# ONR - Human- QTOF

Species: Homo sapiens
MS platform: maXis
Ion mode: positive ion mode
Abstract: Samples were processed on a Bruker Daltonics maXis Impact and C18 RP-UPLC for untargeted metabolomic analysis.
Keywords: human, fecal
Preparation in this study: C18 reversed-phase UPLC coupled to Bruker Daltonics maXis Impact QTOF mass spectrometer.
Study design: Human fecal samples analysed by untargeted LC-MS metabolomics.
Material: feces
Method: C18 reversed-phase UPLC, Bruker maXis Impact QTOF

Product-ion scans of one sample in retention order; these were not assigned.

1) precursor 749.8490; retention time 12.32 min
++++, > 70 %: 749.8485
+, ≤ 10 %: 131.1041 / 193.1312 / 746.6190 / 746.9861 / 747.2441 / 747.5242 / 747.6100 / 747.7655 / 747.9933

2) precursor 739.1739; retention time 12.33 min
++++, > 70 %: 739.1722
++, 10–30 %: 736.2418 / 736.4898
+, ≤ 10 %: 81.0322 / 131.1042 / 193.1329 / 195.1007 / 222.1509 / 358.2368 / 409.1812 / 607.4534 / 686.1436 / 686.4686 / 686.8129 / 699.4788 / 699.8239 / 700.1685 / 705.8258 / 735.5040 / 735.9973 / 736.7418 / 736.9979 / 737.5057 / 737.5669

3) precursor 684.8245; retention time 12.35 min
++++, > 70 %: 123.0422 / 433.3093 / 666.7916
+++, 30–70 %: 115.1125 / 173.1525 / 223.0992 / 667.1232 / 681.7540

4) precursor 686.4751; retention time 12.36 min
++++, > 70 %: 686.1400 / 686.4750
+++, 30–70 %: 686.8098
+, ≤ 10 %: 685.3724 / 685.4399 / 685.5493 / 685.8046 / 685.9618 / 686.3336 / 686.6230 / 686.6846

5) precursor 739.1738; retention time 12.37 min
++++, > 70 %: 739.1734
+, ≤ 10 %: 117.0904 / 131.1051 / 132.1097 / 193.1311 / 416.2730 / 474.3238 / 686.1382 / 686.4741 / 686.8120 / 687.1526 / 719.1662 / 720.4545 / 725.4910 / 735.5182 / 735.9971 / 736.2454 / 736.4929 / 736.7425 / 737.0078 / 737.4993

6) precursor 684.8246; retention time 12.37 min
++++, > 70 %: 173.1519 / 666.7886
+++, 30–70 %: 429.2824

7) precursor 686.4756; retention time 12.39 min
++++, > 70 %: 686.4761
+, ≤ 10 %: 433.3106 / 667.1200 / 684.4437

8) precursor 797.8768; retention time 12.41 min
++++, > 70 %: 797.8755
+++, 30–70 %: 175.1331 / 233.1746
++, 10–30 %: 117.0920 / 215.1429 / 234.1796 / 244.1655 / 291.2187 / 351.2245 / 380.2393 / 400.2610 / 438.7877 / 458.2944 / 487.8234 / 749.5205 / 749.8478 / 750.1786 / 794.0551 / 794.5512 / 794.7786 / 795.5104
+, ≤ 10 %: 342.2188 / 641.4347

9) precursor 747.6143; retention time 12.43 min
++++, > 70 %: 747.6134
++, 10–30 %: 745.5113
+, ≤ 10 %: 131.1058 / 713.3676 / 744.5439 / 745.0498 / 745.5660 / 745.9767

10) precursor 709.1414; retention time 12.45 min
++++, > 70 %: 686.1412 / 686.4760
+++, 30–70 %: 686.8107
++, 10–30 %: 687.1445 / 706.1463 / 706.4882 / 707.4603 / 707.5779
+, ≤ 10 %: 409.1807 / 667.4697 / 687.4769 / 705.4907 / 706.8108 / 707.1622

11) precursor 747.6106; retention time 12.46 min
++++, > 70 %: 747.6083
++, 10–30 %: 131.1069 / 193.1314 / 745.4996
+, ≤ 10 %: 686.1561 / 744.8334 / 745.5553

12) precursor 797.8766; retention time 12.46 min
++++, > 70 %: 797.8712
++, 10–30 %: 117.0917 / 175.1340 / 313.2040 / 389.2534 / 750.1810 / 794.0517 / 794.5595 / 795.0507 / 795.2764 / 795.5334
+, ≤ 10 %: 186.1235 / 215.1447 / 233.1753 / 380.2466 / 409.2659 / 447.2896 / 496.8296 / 686.8212 / 739.1632 / 794.7906

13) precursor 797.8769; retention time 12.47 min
++++, > 70 %: 797.8746
+++, 30–70 %: 117.0919
++, 10–30 %: 81.0311 / 175.1321 / 186.1232 / 233.1776 / 429.2818 / 438.2859 / 739.1781 / 749.5101 / 749.8490 / 750.1782 / 794.0599 / 794.5369 / 795.0151 / 795.0498 / 795.5416
+, ≤ 10 %: 115.0751 / 380.2462 / 447.2849 / 467.3112 / 525.3547 / 554.3837 / 795.2941

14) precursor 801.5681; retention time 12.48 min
++++, > 70 %: 797.8807 / 798.2108 / 798.5422
+++, 30–70 %: 798.8721
++, 10–30 %: 186.1233 / 749.5082 / 749.8549 / 797.5563 / 799.0954

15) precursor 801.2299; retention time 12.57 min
++++, > 70 %: 797.8766
+++, 30–70 %: 797.5386 / 798.2134
++, 10–30 %: 783.7812 / 798.5518 / 798.8895
+, ≤ 10 %: 487.3204 / 798.3212

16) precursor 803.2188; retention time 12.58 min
++++, > 70 %: 803.2191
+, ≤ 10 %: 117.0939 / 186.1228 / 686.8015 / 750.5177 / 758.0337 / 800.5503 / 801.5509

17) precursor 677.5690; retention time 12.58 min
++++, > 70 %: 677.5663
+++, 30–70 %: 173.1548 / 675.4637
++, 10–30 %: 115.1107 / 174.1545 / 272.1956 / 427.3109 / 429.2768
+, ≤ 10 %: 81.0303 / 185.1349 / 311.2177 / 369.2599 / 370.2601 / 379.2602 / 408.2711 / 437.2981 / 494.3410 / 495.3330 / 553.3765 / 611.5077 / 631.4446 / 631.9328

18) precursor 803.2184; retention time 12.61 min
++++, > 70 %: 803.2195
+, ≤ 10 %: 175.1327 / 215.1426 / 750.1838 / 769.1965 / 801.2056 / 801.5674

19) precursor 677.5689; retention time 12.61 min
++++, > 70 %: 677.5684
+++, 30–70 %: 173.1542
++, 10–30 %: 408.2791 / 675.4604
+, ≤ 10 %: 115.1110 / 163.0731 / 185.1332 / 214.1576 / 231.1942 / 243.1727 / 369.2604 / 370.2626 / 371.2418 / 379.2570 / 399.2694 / 429.2867 / 437.2997 / 457.3157 / 466.3165 / 485.3452 / 487.3350 / 494.8446 / 524.3618 / 544.3764 / 611.4943 / 612.5014 / 669.4637

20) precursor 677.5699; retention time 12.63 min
++++, > 70 %: 677.5693
++, 10–30 %: 173.1536 / 185.1356 / 611.4996 / 675.4677
+, ≤ 10 %: 81.0302 / 115.1135 / 117.0909 / 123.0389 / 214.1532 / 231.1913 / 289.2372 / 350.2362 / 369.2565 / 370.2536 / 371.2430 / 379.7565 / 399.2707 / 409.2773 / 429.2783 / 437.7992 / 445.2961 / 466.8149 / 486.3334 / 524.8575 / 545.3676 / 553.8825 / 612.4993

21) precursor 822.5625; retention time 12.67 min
++++, > 70 %: 822.5657
++, 10–30 %: 802.8828
+, ≤ 10 %: 687.5283 / 688.5281 / 797.5329 / 803.2276 / 803.8854 / 819.2225 / 820.0603 / 820.2893 / 820.5524

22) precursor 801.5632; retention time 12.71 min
++++, > 70 %: 797.8782 / 798.2057
+++, 30–70 %: 798.5422
++, 10–30 %: 797.5277 / 798.2805 / 798.7693 / 798.8820 / 799.2216 / 801.5627

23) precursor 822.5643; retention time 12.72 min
++++, > 70 %: 822.5652
+, ≤ 10 %: 802.8906 / 803.2119 / 803.5496

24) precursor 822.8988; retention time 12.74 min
++++, > 70 %: 822.9001
++, 10–30 %: 803.2150
+, ≤ 10 %: 802.9011 / 803.5485 / 820.2982 / 820.5397 / 820.8100

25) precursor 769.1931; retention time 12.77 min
++++, > 70 %: 769.1983
++, 10–30 %: 749.8488
+, ≤ 10 %: 369.1854 / 749.5187 / 750.1711 / 765.4911 / 765.6152 / 766.5262 / 766.6248

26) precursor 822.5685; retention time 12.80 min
++++, > 70 %: 822.5634
+, ≤ 10 %: 215.1460 / 802.8820 / 803.2183 / 803.5605 / 804.2181 / 819.2374 / 819.5851 / 820.2907 / 820.7977

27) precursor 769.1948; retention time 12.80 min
++++, > 70 %: 769.1961
++, 10–30 %: 749.5156
+, ≤ 10 %: 749.8460

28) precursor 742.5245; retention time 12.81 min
++++, > 70 %: 738.8357 / 739.1711 / 739.5071
+++, 30–70 %: 739.8430
++, 10–30 %: 739.9985 / 740.1739 / 740.5016
+, ≤ 10 %: 131.1071 / 164.1093 / 189.1481 / 193.1279 / 323.1921 / 686.4688 / 686.8212 / 699.4897 / 739.3073 / 739.7435 / 740.2386

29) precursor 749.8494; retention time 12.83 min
++++, > 70 %: 749.8489
++, 10–30 %: 747.5231
+, ≤ 10 %: 271.1165 / 686.1523

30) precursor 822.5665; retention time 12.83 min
++++, > 70 %: 822.5635
+, ≤ 10 %: 117.0894 / 802.8821 / 803.2130 / 803.5684 / 820.1069

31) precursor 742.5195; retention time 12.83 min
++++, > 70 %: 739.1706 / 739.5026
+++, 30–70 %: 738.8389 / 739.8386
++, 10–30 %: 739.7411 / 740.1729
+, ≤ 10 %: 131.1048 / 416.2860 / 686.1378 / 686.4708 / 686.8184 / 699.8163 / 739.3857 / 739.9960 / 740.4625 / 740.5134 / 740.7496

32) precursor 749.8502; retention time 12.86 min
++++, > 70 %: 749.8500
++, 10–30 %: 747.5253
+, ≤ 10 %: 186.1226 / 611.4978 / 686.4923 / 747.5927

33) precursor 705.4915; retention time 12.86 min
++++, > 70 %: 705.4867
+++, 30–70 %: 703.4951
++, 10–30 %: 637.5183 / 686.1415 / 686.4738 / 686.8073 / 703.2272 / 703.5875
+, ≤ 10 %: 638.5208 / 639.5205 / 687.1412 / 702.9594

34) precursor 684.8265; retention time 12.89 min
++++, > 70 %: 173.1527
+++, 30–70 %: 214.1538 / 681.4634 / 682.4689

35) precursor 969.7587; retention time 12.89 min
++++, > 70 %: 969.7582

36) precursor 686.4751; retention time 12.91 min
++++, > 70 %: 686.1410 / 686.4750
+++, 30–70 %: 686.8092
+, ≤ 10 %: 685.4370 / 685.4828 / 686.2974 / 686.3885 / 686.6313 / 686.8952

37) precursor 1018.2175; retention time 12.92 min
++++, > 70 %: 1018.2175
++, 10–30 %: 1014.7870
+, ≤ 10 %: 115.1129 / 1015.2361 / 1015.7894

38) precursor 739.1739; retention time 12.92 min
++++, > 70 %: 739.1736
+, ≤ 10 %: 699.8218 / 735.4891 / 736.1798 / 736.9823

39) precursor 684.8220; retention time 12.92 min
++++, > 70 %: 681.2095 / 681.5609 / 681.7056
+++, 30–70 %: 173.1541 / 279.1213 / 389.2478 / 680.7930 / 681.9498 / 682.5357

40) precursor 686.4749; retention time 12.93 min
++++, > 70 %: 686.4756
+, ≤ 10 %: 123.0436 / 173.1506 / 683.4326

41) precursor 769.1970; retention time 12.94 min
++++, > 70 %: 769.1927
+, ≤ 10 %: 226.9504 / 749.5197

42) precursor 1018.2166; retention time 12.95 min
++++, > 70 %: 1018.2178
++, 10–30 %: 1014.7981
+, ≤ 10 %: 524.8711

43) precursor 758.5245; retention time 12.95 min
++++, > 70 %: 758.5226
++, 10–30 %: 131.1084
+, ≤ 10 %: 73.0636 / 189.1475 / 193.1299 / 222.1542 / 387.2543 / 739.4948

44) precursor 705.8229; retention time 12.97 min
++++, > 70 %: 705.8232
++, 10–30 %: 686.1414
+, ≤ 10 %: 185.1327 / 637.5192 / 686.4689 / 686.8090 / 687.1473 / 703.0134 / 703.2277 / 703.4969 / 703.5809 / 704.2171

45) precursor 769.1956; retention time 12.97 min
++++, > 70 %: 769.1957
+, ≤ 10 %: 184.0760 / 321.1356 / 749.5096 / 766.5044 / 766.5464 / 767.4602

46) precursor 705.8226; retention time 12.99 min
++++, > 70 %: 705.8223
+, ≤ 10 %: 197.0769 / 427.1889 / 637.5087 / 638.5167 / 686.1382 / 686.4803 / 686.8052 / 687.1472 / 687.4739 / 702.0988 / 702.4796 / 702.9593 / 703.2275 / 703.4905 / 703.5840 / 703.7248 / 703.9669

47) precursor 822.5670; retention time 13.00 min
++++, > 70 %: 822.5643
+, ≤ 10 %: 342.7242 / 803.2258 / 820.2929 / 820.3464 / 820.5291

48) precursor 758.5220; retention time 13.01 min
++++, > 70 %: 758.5203
+, ≤ 10 %: 131.1070 / 148.0045 / 206.1394 / 269.1680 / 339.2878 / 371.2355 / 739.4976 / 756.4890

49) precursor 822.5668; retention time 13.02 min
++++, > 70 %: 822.5657
+, ≤ 10 %: 175.1363 / 186.1258 / 233.1755 / 479.3229 / 736.1306 / 768.8588 / 769.2014 / 769.5199 / 803.5562 / 819.5461 / 820.0357 / 820.2977 / 820.5517 / 820.7908

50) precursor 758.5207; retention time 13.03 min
++++, > 70 %: 758.5192
++, 10–30 %: 486.2617
+, ≤ 10 %: 73.0660 / 131.1078 / 148.0024 / 164.1075 / 174.9559 / 358.2365 / 378.2456 / 504.2835 / 705.4872 / 705.8202 / 719.1440 / 730.1605 / 756.5408

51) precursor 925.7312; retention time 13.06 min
++++, > 70 %: 925.7307
+, ≤ 10 %: 311.2924 / 923.3405
